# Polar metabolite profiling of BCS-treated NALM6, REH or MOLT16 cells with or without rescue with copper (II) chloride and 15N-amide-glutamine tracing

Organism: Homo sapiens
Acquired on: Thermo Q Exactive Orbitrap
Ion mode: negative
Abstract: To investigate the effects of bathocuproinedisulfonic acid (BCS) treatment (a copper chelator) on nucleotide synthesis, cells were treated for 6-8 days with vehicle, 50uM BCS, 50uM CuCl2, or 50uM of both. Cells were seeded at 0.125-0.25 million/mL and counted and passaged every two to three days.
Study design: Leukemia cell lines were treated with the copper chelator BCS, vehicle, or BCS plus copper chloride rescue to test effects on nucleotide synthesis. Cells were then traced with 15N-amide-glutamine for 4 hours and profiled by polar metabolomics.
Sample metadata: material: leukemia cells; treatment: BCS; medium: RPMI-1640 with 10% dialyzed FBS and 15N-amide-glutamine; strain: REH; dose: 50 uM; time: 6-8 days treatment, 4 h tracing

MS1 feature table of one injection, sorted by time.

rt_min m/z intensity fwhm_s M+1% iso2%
7.43 261.981 8.3e5 3 - -
7.43 168.985 6.9e5 15 - -
7.43 301.012 5.7e5 4 - -
7.43 321.986 5.7e5 4 - -
7.43 245.982 5.5e5 3 - -
7.43 366.971 5.2e5 3 17 -
7.43 154.964 4.3e5 9 - -
7.43 338.976 3.3e5 4 - -
7.43 412.956 3.1e5 4 - -
7.43 416.948 3.0e5 4 - -
7.43 291.975 2.8e5 4 - -
7.43 167.990 2.7e5 7 - -
7.43 365.976 2.4e5 4 - -
7.43 185.970 1.9e5 10 - -
7.43 338.959 1.8e5 4 - -
7.48 85.030 1.7e6 7 - -
7.48 87.009 1.6e6 7 - -
7.48 307.989 1.5e6 3 - -
7.48 228.997 1.3e6 13 12 -
7.48 110.993 1.2e6 13 - -
7.48 122.993 1.0e6 13 - -
7.48 190.037 9.4e5 15 - -
7.48 276.988 8.7e5 3 - -
7.48 260.994 7.8e5 3 - -
7.48 130.016 6.4e5 9 - -
7.48 273.977 6.0e5 3 - -
7.48 151.063 4.2e5 13 - -
7.48 172.959 4.1e5 7 - -
7.48 231.013 3.6e5 19 - -
7.48 86.025 3.5e5 15 - -
7.48 106.997 3.3e5 9 - -
7.48 394.987 3.3e5 16 - -
7.48 260.981 3.2e5 3 - -
7.48 230.991 3.1e5 3 - -
7.48 261.981 2.9e5 3 - -
7.48 230.011 2.9e5 4 - -
7.48 363.038 2.8e5 6 - -
7.48 294.994 2.4e5 6 - -
7.48 233.982 2.2e5 4 - -
7.50 333.020 1.8e6 9 12 -
7.50 163.026 1.2e6 7 - -
7.50 80.965 9.3e5 7 - -
7.50 319.988 9.0e5 6 10 -
7.50 298.003 5.4e5 9 - -
7.50 74.025 3.9e5 15 - -
7.50 401.058 3.5e5 7 14 -
7.50 99.020 2.5e5 6 - -
7.50 219.052 2.3e5 13 - -
7.50 183.001 2.3e5 9 - -
7.50 207.052 1.9e5 6 - -
7.50 113.001 1.8e5 15 - -
7.50 116.037 1.8e5 6 - -
7.50 96.970 1.7e5 13 - -
7.52 462.079 1.8e5 9 - -
7.53 190.095 2.1e6 10 - -
7.53 180.068 2.0e6 10 10 -
7.53 106.042 1.7e6 6 - -
7.53 242.029 1.1e6 11 14 -
7.53 265.057 5.6e5 16 - -
7.53 91.030 4.4e5 6 - -
7.53 287.059 3.5e5 9 16 -
7.53 132.058 2.6e5 10 - -
7.53 120.058 2.3e5 12 - -
7.53 136.053 2.2e5 7 - -
7.53 124.053 1.8e5 6 - -
7.53 130.043 1.8e5 4 - -
7.53 150.069 1.8e5 7 - -
7.53 118.043 1.7e5 7 - -
7.55 263.067 2.3e5 12 - -
7.55 123.017 2.8e5 10 - -
7.55 183.031 1.8e5 10 - -
7.57 461.075 1.1e6 9 - -
7.57 304.037 9.5e5 6 - -
7.57 406.044 3.6e5 9 16 -
7.57 275.042 3.6e5 6 - -
7.57 460.079 2.6e5 9 - -
7.57 277.057 1.7e5 6 - -
7.58 375.075 1.0e6 6 13 -
7.58 397.041 6.9e5 8 16 -
7.58 293.052 4.7e5 9 11 -
7.58 374.078 2.9e5 6 - -
7.58 531.117 2.6e5 5 16 -
7.58 479.086 2.5e5 7 - -
7.58 487.096 1.7e5 8 - -
7.60 189.023 2.1e5 4 - -
7.62 320.044 4.6e5 6 - -
7.62 323.044 3.6e5 6 - -
7.62 277.038 2.0e5 6 - -
7.67 163.026 1.3e6 18 - -
7.67 106.024 1.3e6 9 - -
7.67 130.024 6.0e5 7 - -
7.67 179.036 3.3e5 15 - -
7.67 107.025 3.3e5 9 - -
7.67 319.988 3.1e5 13 - -
7.67 297.047 3.0e5 4 - -
7.67 105.024 2.6e5 6 - -
7.69 375.075 1.4e6 5 13 -
7.69 320.044 1.0e6 8 15 -
7.69 461.075 1.0e6 13 16 -
7.69 362.994 8.4e5 7 - -
7.69 380.987 4.9e5 14 - -
7.69 293.052 4.6e5 16 - -
7.69 374.078 4.1e5 6 - -
7.69 277.038 3.9e5 9 - -
7.69 453.090 2.6e5 7 - -
7.69 298.003 2.6e5 13 - -
7.69 460.079 2.3e5 8 - -
7.69 301.068 1.9e5 7 - -
7.70 364.991 2.5e6 11 - -
7.70 218.036 2.2e6 9 - -
7.70 586.993 9.9e5 17 - -
7.70 83.025 8.9e5 15 - -
7.70 275.014 8.4e5 4 15 -
7.70 276.988 8.2e5 4 - -
7.70 335.017 7.9e5 11 - -
7.70 274.001 6.9e5 4 - -
7.70 255.234 5.2e5 9 21 -
7.70 228.014 4.1e5 4 - -
7.70 275.980 3.9e5 4 - -
7.70 275.042 3.1e5 13 - -
7.70 322.059 3.1e5 9 - -
7.70 287.059 2.9e5 5 - -
7.70 366.987 2.5e5 8 - -
7.70 242.177 2.5e5 10 - -
7.70 283.265 2.4e5 4 - -
7.70 407.064 2.3e5 9 - -
7.70 395.000 2.2e5 9 - -
7.70 293.177 2.1e5 4 - -
7.70 82.041 2.1e5 13 - -
7.70 291.084 2.0e5 4 - -
7.70 92.026 1.8e5 7 - -
7.70 431.095 1.8e5 11 37 -
7.70 277.057 1.8e5 16 - -
7.70 292.068 1.8e5 12 - -
7.70 97.041 1.7e5 15 - -
7.72 476.086 3.9e5 15 - -
7.72 479.086 3.7e5 15 - -
7.72 229.987 1.8e6 4 11 8
7.72 304.037 1.6e6 7 - -
7.72 350.976 1.5e6 3 16 8
7.72 249.062 1.4e6 14 - -
7.72 323.043 1.1e6 8 12 -
7.72 175.026 1.0e6 16 - -
7.72 165.042 9.7e5 18 - -
7.72 109.042 7.8e5 13 - -
7.72 110.993 7.1e5 10 - -
7.72 122.993 6.8e5 10 - -
7.72 212.076 6.5e5 49 - -
7.72 394.939 6.3e5 4 13 -
7.72 394.944 5.6e5 4 - -
7.72 260.994 5.5e5 4 - -
7.72 178.993 4.8e5 18 - -
7.72 233.048 4.8e5 4 - -
7.72 98.025 4.8e5 16 - -
7.72 168.985 4.4e5 18 - -
7.72 273.977 4.2e5 4 13 -
7.72 172.959 4.1e5 9 - -
7.72 74.025 4.1e5 18 - -
7.72 129.032 3.7e5 16 - -
7.72 110.026 3.5e5 19 - -
7.72 303.975 3.5e5 4 - -
7.72 231.052 3.4e5 14 - -
7.72 166.016 3.2e5 16 - -
7.72 113.026 3.2e5 18 - -
7.72 122.027 3.2e5 40 - -
7.72 136.042 3.1e5 69 - -
7.72 322.047 3.0e5 9 - -
7.72 319.048 2.9e5 14 - -
7.72 85.005 2.7e5 13 - -
7.72 183.014 2.6e5 62 - -
7.72 166.056 2.5e5 21 - -
7.72 165.021 2.4e5 24 - -
7.72 148.053 2.3e5 12 - -
7.72 96.970 2.2e5 18 - -
7.72 144.032 2.2e5 19 - -
7.72 183.001 2.0e5 12 - -
7.72 416.948 2.0e5 9 - -
7.72 248.078 2.0e5 16 - -
7.72 131.017 2.0e5 7 - -
7.72 116.037 1.8e5 9 - -
7.72 113.001 1.8e5 16 - -
7.72 199.037 1.8e5 12 - -
7.72 198.005 1.7e5 49 - -
7.72 275.022 1.7e5 7 - -
7.72 214.037 1.7e5 10 - -
7.72 272.003 1.7e5 6 - -
7.72 170.996 1.6e5 4 - -
7.72 115.042 1.6e5 19 - -
7.72 227.006 1.6e5 6 - -
7.72 274.057 1.6e5 12 - -
7.75 206.032 2.5e6 16 8 -
7.75 75.009 2.3e6 16 - -
7.75 101.025 2.1e6 9 - -
7.75 99.009 1.9e6 16 - -
7.75 111.011 1.9e6 16 - -
7.75 80.965 1.8e6 16 - -
7.75 89.025 1.3e6 18 - -
7.75 162.042 9.9e5 18 - -
7.75 112.990 8.7e5 16 - -
7.75 118.016 7.5e5 16 - -
